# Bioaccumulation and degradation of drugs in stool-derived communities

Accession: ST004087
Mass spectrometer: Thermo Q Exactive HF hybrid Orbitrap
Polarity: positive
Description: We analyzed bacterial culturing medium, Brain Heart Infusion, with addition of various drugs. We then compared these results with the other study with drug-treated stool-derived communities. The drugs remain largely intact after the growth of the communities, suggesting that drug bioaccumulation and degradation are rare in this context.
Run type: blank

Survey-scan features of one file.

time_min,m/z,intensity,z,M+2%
0.38,344.207,3.7e6,-,-
0.38,402.249,3.7e6,1,-
0.38,313.237,3.6e6,-,-
0.38,256.154,3.5e6,-,-
0.38,239.164,3.5e6,-,-
0.38,283.154,3.4e6,-,-
0.38,118.065,3.3e6,-,-
0.38,358.222,3.2e6,1,-
0.38,330.264,3.0e6,-,-
0.38,232.154,2.9e6,-,-
0.38,452.249,2.9e6,-,-
0.38,432.259,2.9e6,1,-
0.38,229.107,2.9e6,-,-
0.38,330.191,2.9e6,-,-
0.38,107.086,2.8e6,-,-
0.38,404.265,2.8e6,-,-
0.38,87.044,2.7e6,-,-
0.38,237.149,2.6e6,-,-
0.38,286.165,2.6e6,-,-
0.38,297.206,2.5e6,-,-
0.38,91.055,2.5e6,-,-
0.38,316.212,2.4e6,-,-
0.38,223.169,2.3e6,-,-
0.38,183.138,2.3e6,-,-
0.38,325.202,2.2e6,-,-
0.38,135.081,2.2e6,-,-
0.38,476.286,2.2e6,-,-
0.38,295.190,2.2e6,-,-
0.38,344.243,2.1e6,-,-
0.38,372.311,2.0e6,-,-
0.38,374.290,1.9e6,-,-
0.38,416.264,1.9e6,-,-
0.38,149.133,1.9e6,-,-
0.38,225.185,1.8e6,-,-
0.38,332.243,1.8e6,-,-
0.38,286.201,1.8e6,-,-
0.38,348.238,1.8e6,-,-
0.38,209.154,1.7e6,-,-
0.38,416.228,1.7e6,-,-
0.38,228.160,1.7e6,-,-
0.38,346.259,1.6e6,-,-
0.38,221.154,1.6e6,-,-
0.38,177.127,1.6e6,-,-
0.38,309.206,1.6e6,-,-
0.38,374.254,1.6e6,-,-
0.38,402.285,1.6e6,-,-
0.38,188.128,1.6e6,-,-
0.38,199.133,1.6e6,-,-
0.38,388.269,1.6e6,-,-
0.38,460.291,1.5e6,-,-
0.38,367.230,1.4e6,-,-
0.38,358.186,1.4e6,-,-
0.38,135.117,1.4e6,-,-
0.38,251.164,1.4e6,-,-
0.38,430.316,1.4e6,-,-
0.38,430.244,1.3e6,-,-
0.38,400.233,1.3e6,-,-
0.38,311.222,1.3e6,-,-
0.38,149.096,1.3e6,-,-
0.38,397.331,1.3e6,-,-
0.38,474.270,1.3e6,-,-
0.38,386.290,1.3e6,-,-
0.38,328.212,1.3e6,-,-
0.38,127.112,1.3e6,-,-
0.38,165.127,1.3e6,-,-
0.38,432.224,1.3e6,-,-
0.38,400.269,1.2e6,-,-
0.38,313.201,1.2e6,-,-
0.38,388.306,1.2e6,-,-
0.38,314.196,1.2e6,-,-
0.38,446.275,1.1e6,-,-
0.38,341.232,1.1e6,-,-
0.38,281.211,1.1e6,-,-
0.38,165.164,1.1e6,-,-
0.38,490.265,1.1e6,-,-
0.38,428.337,1.1e6,-,-
0.38,372.201,1.1e6,-,-
0.38,358.258,1.1e6,-,-
0.38,216.160,1.0e6,-,-
0.38,458.277,9.9e5,-,-
0.38,367.212,9.6e5,-,-
0.38,163.148,9.3e5,-,-
0.38,344.170,9.2e5,-,-
0.38,444.332,8.9e5,-,-
0.38,474.307,8.9e5,-,-
0.38,444.296,8.7e5,-,-
0.38,207.174,8.6e5,-,-
0.38,239.201,8.5e5,-,-
0.38,309.169,8.4e5,-,-
0.38,281.248,8.3e5,-,-
0.38,462.306,8.3e5,-,-
0.38,506.261,8.3e5,-,-
0.38,532.312,8.2e5,-,-
0.38,416.301,8.1e5,-,-
0.38,446.312,8.0e5,-,-
0.38,414.248,7.9e5,-,-
0.38,300.144,7.7e5,-,-
0.38,534.328,7.5e5,-,-
0.38,458.312,7.4e5,-,-
0.38,355.248,7.3e5,-,-
